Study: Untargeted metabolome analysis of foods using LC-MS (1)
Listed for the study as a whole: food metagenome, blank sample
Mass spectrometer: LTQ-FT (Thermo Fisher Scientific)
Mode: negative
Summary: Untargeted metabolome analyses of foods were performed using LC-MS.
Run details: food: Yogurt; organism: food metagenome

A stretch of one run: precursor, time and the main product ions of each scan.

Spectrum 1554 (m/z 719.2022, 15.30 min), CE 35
<pre>
- pk 292.1171 324
- pk 300.0122 125
- pk 315.9749 141
- pk 332.0410 140
- pk 374.2316 376
- pk 377.1010 999
- pk 491.5232 173
- pk 492.8260 261
- pk 556.2098 690
- pk 568.9218 301
- pk 577.6809 380
- pk 606.8959 199
- pk 658.2899 276
- pk 672.2656 149
</pre>

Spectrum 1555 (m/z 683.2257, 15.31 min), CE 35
<pre>
- pk 213.1760 39
- pk 280.7476 45
- pk 341.1134 999
- pk 443.0827 126
- pk 516.8825 76
- pk 525.3372 49
- pk 543.4577 68
- pk 562.8145 102
- pk 585.5286 80
- pk 592.8716 376
- pk 595.5538 121
- pk 619.1561 46
- pk 636.6639 142
- pk 647.0775 96
</pre>

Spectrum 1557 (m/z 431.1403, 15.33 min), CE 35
<pre>
- pk 143.0486 35
- pk 160.9492 999
- pk 178.9409 298
- pk 262.8343 65
- pk 280.9328 30
- pk 341.0083 307
</pre>

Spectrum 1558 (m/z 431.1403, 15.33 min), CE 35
<pre>
- pk 143.0091 29
- pk 160.9544 999
- pk 179.0102 299
- pk 280.8596 60
- pk 340.9559 451
</pre>

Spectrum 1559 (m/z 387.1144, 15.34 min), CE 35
<pre>
- pk 161.0290 690
- pk 179.0159 93
- pk 259.1039 25
- pk 280.8090 46
- pk 340.9731 999
</pre>

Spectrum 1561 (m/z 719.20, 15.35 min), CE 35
<pre>
- pk 258.1642 71
- pk 316.0777 95
- pk 341.9985 328
- pk 376.9309 999
- pk 462.1321 150
- pk 464.7971 190
- pk 472.2139 190
- pk 556.5326 246
- pk 598.9515 246
- pk 611.9897 95
- pk 621.0770 126
- pk 628.9802 949
- pk 659.2604 142
</pre>

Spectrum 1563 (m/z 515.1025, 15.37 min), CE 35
<pre>
- pk 172.9282 499
- pk 271.0422 27
- pk 288.8044 214
- pk 307.0012 43
- pk 341.0350 33
- pk 349.0745 140
- pk 387.0717 31
- pk 390.2668 26
- pk 390.8817 80
- pk 408.8859 266
- pk 431.1703 129
- pk 468.3555 173
- pk 469.0007 999
- pk 495.0607 26
</pre>

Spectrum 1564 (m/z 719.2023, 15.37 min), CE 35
<pre>
- pk 333.2151 244
- pk 374.2275 272
- pk 375.2284 198
- pk 376.2538 364
- pk 377.0459 999
- pk 451.3625 199
- pk 462.3398 417
- pk 491.1122 137
- pk 558.0649 248
- pk 655.3297 501
- pk 657.9725 427
- pk 673.2038 870
- pk 674.2127 274
- pk 683.3135 935
</pre>

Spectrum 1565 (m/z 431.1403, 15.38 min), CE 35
<pre>
- pk 160.9364 999
- pk 161.9770 518
- pk 162.9065 313
- pk 179.0223 289
- pk 180.0426 91
- pk 180.9691 199
- pk 263.0734 48
- pk 263.9524 44
- pk 313.0557 60
- pk 340.8833 98
- pk 341.9196 200
- pk 343.0210 164
- pk 373.1306 89
- pk 415.1613 52
</pre>

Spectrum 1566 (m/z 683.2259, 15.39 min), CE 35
<pre>
- pk 340.9818 999
- pk 467.1548 41
- pk 503.3907 24
- pk 514.4473 66
- pk 584.8701 68
- pk 586.2497 93
- pk 591.0522 80
- pk 593.0510 420
- pk 598.7828 53
- pk 622.8393 139
- pk 623.4804 34
- pk 636.6680 108
- pk 647.0104 181
- pk 665.4340 93
</pre>

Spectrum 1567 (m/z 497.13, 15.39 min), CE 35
<pre>
- pk 154.9654 999
- pk 317.1217 31
- pk 341.0901 31
- pk 398.8081 50
- pk 412.8844 26
- pk 419.1173 27
- pk 434.9570 34
- pk 436.8292 28
- pk 437.9287 23
- pk 451.2014 38
- pk 452.8500 27
- pk 479.0017 29
</pre>

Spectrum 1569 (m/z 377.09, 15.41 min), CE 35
<pre>
- pk 142.8549 45
- pk 161.0347 999
- pk 178.9950 382
- pk 262.7067 98
- pk 281.0150 30
- pk 293.0110 23
- pk 340.9631 66
</pre>

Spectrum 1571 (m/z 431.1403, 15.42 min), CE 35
<pre>
- pk 160.9305 999
- pk 161.9545 450
- pk 162.9911 509
- pk 178.9440 326
- pk 180.0450 94
- pk 181.0735 126
- pk 263.2411 45
- pk 264.7507 104
- pk 283.1111 63
- pk 341.0400 120
- pk 341.9034 135
- pk 343.0508 329
- pk 373.1111 91
- pk 415.2040 46
</pre>

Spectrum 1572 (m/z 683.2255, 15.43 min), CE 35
<pre>
- pk 300.1751 55
- pk 339.2458 58
- pk 340.9825 999
- pk 401.1562 52
- pk 503.0634 45
- pk 507.1730 74
- pk 592.7989 200
- pk 593.4096 43
- pk 604.7648 88
- pk 622.4335 41
- pk 636.7798 35
</pre>

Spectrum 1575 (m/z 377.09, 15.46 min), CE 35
<pre>
- pk 142.9997 48
- pk 161.0217 999
- pk 178.9859 434
- pk 281.0261 46
- pk 302.9213 22
- pk 341.0794 122
</pre>

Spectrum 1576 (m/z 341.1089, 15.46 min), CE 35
<pre>
- pk 119.0373 147
- pk 125.1633 197
- pk 130.9663 84
- pk 143.1164 372
- pk 161.0389 999
- pk 179.2061 163
- pk 185.0512 140
- pk 221.1065 267
- pk 229.1122 125
- pk 237.0665 265
- pk 279.1474 189
- pk 295.1375 116
- pk 323.2745 306
- pk 324.2369 155
</pre>

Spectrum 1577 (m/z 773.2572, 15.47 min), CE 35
<pre>
- pk 411.9967 500
- pk 542.8813 496
- pk 582.4873 571
- pk 737.3818 999
- pk 755.3289 262
</pre>

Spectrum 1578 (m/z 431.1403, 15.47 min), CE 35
<pre>
- pk 161.0114 999
- pk 161.9939 300
- pk 162.9515 328
- pk 178.9999 239
- pk 180.0106 45
- pk 180.9480 69
- pk 280.9761 49
- pk 281.9036 49
- pk 283.0153 40
- pk 341.1391 155
- pk 342.0223 180
- pk 343.0605 274
- pk 373.1032 159
- pk 386.8701 61
</pre>

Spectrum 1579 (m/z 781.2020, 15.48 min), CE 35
<pre>
- pk 302.8097 446
- pk 578.1423 362
- pk 625.4359 422
- pk 706.7420 110
- pk 707.4728 999
- pk 717.9161 176
- pk 721.0736 126
- pk 732.3776 350
- pk 737.9532 222
- pk 761.7549 102
- pk 763.4976 185
</pre>

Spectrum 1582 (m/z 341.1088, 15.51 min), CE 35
<pre>
- pk 161.0208 348
- pk 162.9245 66
- pk 178.9013 264
- pk 185.2255 162
- pk 213.0074 655
- pk 236.9530 999
- pk 250.8213 71
- pk 260.9888 148
- pk 263.0656 132
- pk 280.9244 191
- pk 295.2016 201
- pk 296.7506 248
- pk 304.9469 57
- pk 323.1217 483
</pre>

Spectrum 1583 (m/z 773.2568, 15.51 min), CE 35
<pre>
- pk 428.8776 400
- pk 431.1270 319
- pk 572.4941 623
- pk 674.4824 564
- pk 682.7991 643
- pk 700.1589 999
</pre>

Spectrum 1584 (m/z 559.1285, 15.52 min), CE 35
<pre>
- pk 198.9276 157
- pk 217.0288 999
- pk 275.1576 29
- pk 288.8529 30
- pk 413.9617 69
- pk 431.2401 26
- pk 463.3116 72
- pk 466.8787 49
- pk 469.0814 872
- pk 498.5652 280
- pk 512.7178 60
- pk 528.1257 196
- pk 529.4883 77
- pk 549.5497 40
</pre>

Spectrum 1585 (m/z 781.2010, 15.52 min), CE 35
<pre>
- pk 438.9676 317
- pk 625.0912 223
- pk 657.6022 154
- pk 692.7203 233
- pk 707.3818 999
- pk 720.8672 104
- pk 735.0521 235
</pre>

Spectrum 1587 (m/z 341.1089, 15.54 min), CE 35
<pre>
- pk 170.9328 344
- pk 179.1024 525
- pk 199.1449 283
- pk 201.1218 169
- pk 203.1814 266
- pk 213.0311 457
- pk 221.1820 368
- pk 237.1663 758
- pk 251.1370 733
- pk 253.1237 178
- pk 257.1343 355
- pk 279.1950 436
- pk 297.0474 557
- pk 323.0514 999
</pre>

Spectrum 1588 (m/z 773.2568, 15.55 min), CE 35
<pre>
- pk 430.9705 491
- pk 594.9413 564
- pk 682.4090 952
- pk 726.9796 999
</pre>

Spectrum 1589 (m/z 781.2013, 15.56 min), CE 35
<pre>
- pk 505.2327 455
- pk 515.6747 576
- pk 563.6400 147
- pk 601.3647 594
- pk 664.5533 370
- pk 691.2893 806
- pk 707.3007 999
- pk 762.4423 427
</pre>

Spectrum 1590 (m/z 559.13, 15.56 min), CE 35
<pre>
- pk 217.0798 999
- pk 300.8240 76
- pk 331.3115 84
- pk 341.3395 59
- pk 379.0917 93
- pk 431.3029 57
- pk 438.8419 82
- pk 461.5221 60
- pk 463.1556 120
- pk 467.4566 69
- pk 468.9112 310
- pk 513.2539 61
- pk 528.2463 129
- pk 541.2397 156
</pre>

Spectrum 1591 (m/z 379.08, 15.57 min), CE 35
<pre>
- pk 143.0305 54
- pk 160.9547 999
- pk 161.9784 50
- pk 162.9698 22
- pk 179.0234 351
- pk 180.0782 21
- pk 215.0196 22
- pk 262.7375 44
- pk 280.8915 44
- pk 340.9877 68
- pk 343.1402 28
</pre>

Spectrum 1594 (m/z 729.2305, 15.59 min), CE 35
<pre>
- pk 223.1598 378
- pk 325.1894 236
- pk 368.7619 484
- pk 385.1099 116
- pk 386.1484 216
- pk 386.9968 999
- pk 447.0985 430
- pk 472.4381 247
- pk 506.9916 129
- pk 521.0714 159
- pk 609.1663 253
- pk 639.1880 273
- pk 683.3195 456
- pk 708.0533 915
</pre>

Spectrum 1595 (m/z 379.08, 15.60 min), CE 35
<pre>
- pk 112.9470 29
- pk 131.0472 22
- pk 143.0789 41
- pk 160.9773 999
- pk 162.0238 88
- pk 162.9673 23
- pk 178.9670 362
- pk 180.0596 42
- pk 181.0903 29
- pk 251.1381 26
- pk 262.8118 48
- pk 289.0286 22
- pk 341.0760 59
- pk 341.8531 21
</pre>

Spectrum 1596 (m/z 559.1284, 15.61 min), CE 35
<pre>
- pk 188.8675 46
- pk 217.0183 999
- pk 379.3710 41
- pk 431.2123 62
- pk 443.2865 112
- pk 451.2054 121
- pk 452.9818 60
- pk 463.2252 36
- pk 468.4570 129
- pk 469.0845 566
- pk 495.7169 57
- pk 499.1600 133
- pk 524.1562 70
- pk 541.0842 76
</pre>

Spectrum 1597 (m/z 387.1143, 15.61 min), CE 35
<pre>
- pk 160.9857 621
- pk 161.9115 324
- pk 179.0534 213
- pk 180.0175 63
- pk 262.7587 40
- pk 281.0633 42
- pk 281.9335 21
- pk 290.3514 61
- pk 297.9287 30
- pk 342.1847 999
- pk 343.8911 34
- pk 370.0619 38
</pre>

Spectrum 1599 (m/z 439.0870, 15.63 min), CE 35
<pre>
- pk 157.0244 129
- pk 160.9959 999
- pk 178.9559 856
- pk 277.0702 374
- pk 310.9065 149
- pk 345.4178 175
- pk 348.1432 126
- pk 349.3986 132
- pk 379.0646 334
- pk 384.9690 174
- pk 391.8750 152
- pk 395.4434 303
- pk 402.1156 116
- pk 421.2205 607
</pre>

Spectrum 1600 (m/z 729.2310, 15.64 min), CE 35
<pre>
- pk 385.2560 667
- pk 386.1403 56
- pk 387.1857 999
- pk 609.0921 86
- pk 650.9384 105
- pk 669.4702 120
- pk 683.0148 86
- pk 708.3066 130
- pk 709.1317 83
</pre>

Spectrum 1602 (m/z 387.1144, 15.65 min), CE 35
<pre>
- pk 161.0555 228
- pk 162.0153 410
- pk 179.0579 46
- pk 232.1070 80
- pk 260.2203 36
- pk 263.3037 29
- pk 284.0509 53
- pk 314.0044 34
- pk 316.2729 48
- pk 319.9778 31
- pk 340.9984 153
- pk 342.0166 999
- pk 343.9976 50
- pk 361.9405 34
</pre>

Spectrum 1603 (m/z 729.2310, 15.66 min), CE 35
<pre>
- pk 387.4771 435
- pk 668.5886 187
- pk 669.9587 73
- pk 681.0992 168
- pk 710.8720 999
- pk 713.5684 163
</pre>

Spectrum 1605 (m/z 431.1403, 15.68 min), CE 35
<pre>
- pk 143.0547 32
- pk 160.9492 999
- pk 178.9879 270
- pk 262.8060 72
- pk 280.9779 42
- pk 340.9914 326
</pre>

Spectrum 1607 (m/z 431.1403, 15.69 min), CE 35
<pre>
- pk 142.9141 42
- pk 160.9765 999
- pk 162.0266 44
- pk 179.0578 222
- pk 262.7362 40
- pk 340.9597 390
- pk 341.9642 45
</pre>

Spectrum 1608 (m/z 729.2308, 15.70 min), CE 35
<pre>
- pk 285.1944 276
- pk 327.0576 519
- pk 385.1279 702
- pk 386.1905 512
- pk 387.2355 662
- pk 445.0494 351
- pk 581.0933 402
- pk 608.9780 454
- pk 631.1703 999
- pk 639.1650 306
- pk 707.0751 455
- pk 708.5319 225
- pk 709.4238 702
- pk 710.2208 452
</pre>

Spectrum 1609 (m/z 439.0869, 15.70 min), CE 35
<pre>
- pk 160.9312 999
- pk 178.8568 325
- pk 216.9262 102
- pk 261.0925 53
- pk 269.9820 54
- pk 277.1328 135
- pk 318.8424 63
- pk 349.3308 113
- pk 379.1922 341
- pk 391.9803 75
- pk 394.2801 73
- pk 395.2374 137
- pk 404.2960 62
- pk 421.1156 559
</pre>

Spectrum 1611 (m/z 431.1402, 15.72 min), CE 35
<pre>
- pk 143.0186 31
- pk 161.0267 999
- pk 178.9912 303
- pk 262.8521 58
- pk 280.8863 37
- pk 340.9361 321
</pre>

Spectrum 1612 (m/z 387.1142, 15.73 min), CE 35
<pre>
- pk 143.0093 20
- pk 161.0408 639
- pk 178.9778 96
- pk 259.1409 21
- pk 262.7046 22
- pk 281.1457 41
- pk 340.9994 999
</pre>

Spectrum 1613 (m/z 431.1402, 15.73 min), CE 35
<pre>
- pk 160.9543 999
- pk 161.9227 78
- pk 179.0412 286
- pk 262.9274 89
- pk 280.7696 68
- pk 311.0900 20
- pk 323.1631 29
- pk 341.0192 413
- pk 342.0178 37
- pk 372.0357 39
- pk 385.1176 29
</pre>

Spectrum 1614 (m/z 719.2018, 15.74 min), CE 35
<pre>
- pk 272.8596 363
- pk 375.0961 653
- pk 377.2122 999
- pk 451.6559 286
- pk 490.0726 282
- pk 604.0652 442
- pk 620.4733 694
- pk 629.4192 413
- pk 671.9522 429
- pk 701.3410 210
</pre>

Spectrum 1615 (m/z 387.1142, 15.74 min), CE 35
<pre>
- pk 128.1672 21
- pk 160.9281 406
- pk 161.9734 245
- pk 179.9714 132
- pk 259.9798 33
- pk 273.8828 30
- pk 298.0206 51
- pk 316.9204 29
- pk 329.8278 59
- pk 340.7380 135
- pk 341.9476 999
</pre>

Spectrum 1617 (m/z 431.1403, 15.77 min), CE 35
<pre>
- pk 143.0212 44
- pk 160.9544 999
- pk 179.0032 320
- pk 262.8123 69
- pk 280.9082 56
- pk 323.1551 25
- pk 341.0322 271
</pre>

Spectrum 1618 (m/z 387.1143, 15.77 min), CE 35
<pre>
- pk 161.0494 542
- pk 178.9568 107
- pk 280.7597 42
- pk 341.0782 999
</pre>

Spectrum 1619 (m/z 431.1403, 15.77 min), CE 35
<pre>
- pk 143.0148 23
- pk 161.0586 999
- pk 179.0054 290
- pk 262.8761 71
- pk 281.0024 28
- pk 340.9653 430
</pre>

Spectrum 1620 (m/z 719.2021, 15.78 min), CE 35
<pre>
- pk 213.9345 174
- pk 302.8910 152
- pk 333.3203 79
- pk 377.2193 999
- pk 431.3350 108
- pk 461.1178 218
- pk 527.3736 123
- pk 620.3668 94
- pk 628.3765 94
- pk 628.9959 519
- pk 672.7990 206
- pk 676.1783 381
- pk 699.3504 396
</pre>

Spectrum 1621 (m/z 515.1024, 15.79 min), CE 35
<pre>
- pk 172.9275 420
- pk 288.7292 128
- pk 306.7881 23
- pk 349.1538 190
- pk 387.1094 28
- pk 390.9630 38
- pk 407.2037 25
- pk 431.1884 143
- pk 468.9077 999
</pre>

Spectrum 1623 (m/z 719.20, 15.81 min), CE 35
<pre>
- pk 331.2004 296
- pk 377.1448 999
- pk 436.2191 123
- pk 554.0318 288
- pk 611.5400 255
- pk 612.3040 262
- pk 621.2785 122
- pk 633.6159 148
- pk 645.4857 304
- pk 655.5511 156
- pk 658.0193 156
- pk 672.7843 174
- pk 682.9610 278
- pk 699.4852 221
</pre>

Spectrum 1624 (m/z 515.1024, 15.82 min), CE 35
<pre>
- pk 172.9255 511
- pk 288.9930 175
- pk 307.0002 142
- pk 335.0457 24
- pk 349.0229 190
- pk 391.0368 62
- pk 403.0300 22
- pk 408.7008 464
- pk 424.4877 28
- pk 431.1388 191
- pk 455.2040 33
- pk 468.4313 172
- pk 469.0478 999
</pre>

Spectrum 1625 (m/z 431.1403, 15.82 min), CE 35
<pre>
- pk 143.0461 45
- pk 160.9807 999
- pk 161.9595 359
- pk 163.0197 288
- pk 178.9755 281
- pk 180.1282 95
- pk 181.1117 78
- pk 264.0606 44
- pk 264.8837 39
- pk 282.2447 47
- pk 340.8778 85
- pk 342.0085 166
- pk 343.1056 239
- pk 372.9247 102
</pre>

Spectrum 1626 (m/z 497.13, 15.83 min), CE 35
<pre>
- pk 153.9778 62
- pk 154.9857 999
- pk 286.9225 67
- pk 322.7646 37
- pk 390.8286 76
- pk 392.9317 30
- pk 399.2755 21
- pk 425.3009 30
- pk 450.8707 42
- pk 461.0127 51
</pre>

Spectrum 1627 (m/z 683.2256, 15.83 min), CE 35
<pre>
- pk 278.9605 40
- pk 300.2574 32
- pk 323.1725 47
- pk 341.0099 999
- pk 397.2166 55
- pk 456.9813 72
- pk 459.8309 25
- pk 486.8685 30
- pk 516.7995 55
- pk 532.7966 27
- pk 623.0764 55
- pk 637.1740 129
- pk 665.3078 30
</pre>

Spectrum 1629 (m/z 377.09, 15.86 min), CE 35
<pre>
- pk 143.0488 81
- pk 161.0222 999
- pk 178.9422 340
- pk 262.7906 64
- pk 280.9259 29
- pk 340.9747 41
</pre>

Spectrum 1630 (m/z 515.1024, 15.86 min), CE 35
<pre>
- pk 172.9514 376
- pk 271.1526 24
- pk 287.9647 32
- pk 288.9756 96
- pk 306.8972 78
- pk 349.1854 125
- pk 390.9608 110
- pk 408.1194 81
- pk 409.0048 241
- pk 431.1902 59
- pk 468.8761 999
</pre>

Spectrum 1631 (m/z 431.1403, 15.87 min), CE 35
<pre>
- pk 160.9796 999
- pk 162.0263 305
- pk 163.0464 249
- pk 178.9730 137
- pk 180.1388 67
- pk 181.1378 63
- pk 262.8549 49
- pk 264.0466 28
- pk 281.8926 22
- pk 340.9865 115
- pk 342.4142 125
- pk 343.1492 187
- pk 373.0953 52
- pk 415.0815 22
</pre>

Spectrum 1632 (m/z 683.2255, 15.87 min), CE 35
<pre>
- pk 229.1685 28
- pk 340.9818 999
- pk 424.9175 47
- pk 430.8820 91
- pk 484.9916 27
- pk 502.7113 62
- pk 545.3371 72
- pk 547.4741 37
- pk 593.2607 141
- pk 605.0201 109
- pk 622.8595 72
- pk 636.6938 257
- pk 665.1823 52
</pre>

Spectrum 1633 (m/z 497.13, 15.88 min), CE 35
<pre>
- pk 154.9230 999
- pk 348.1320 101
- pk 377.1351 23
- pk 385.1335 69
- pk 389.8289 28
- pk 407.0818 81
- pk 412.9052 264
- pk 419.0010 23
- pk 426.1340 58
- pk 436.9749 28
- pk 451.3360 94
- pk 479.2706 37
</pre>
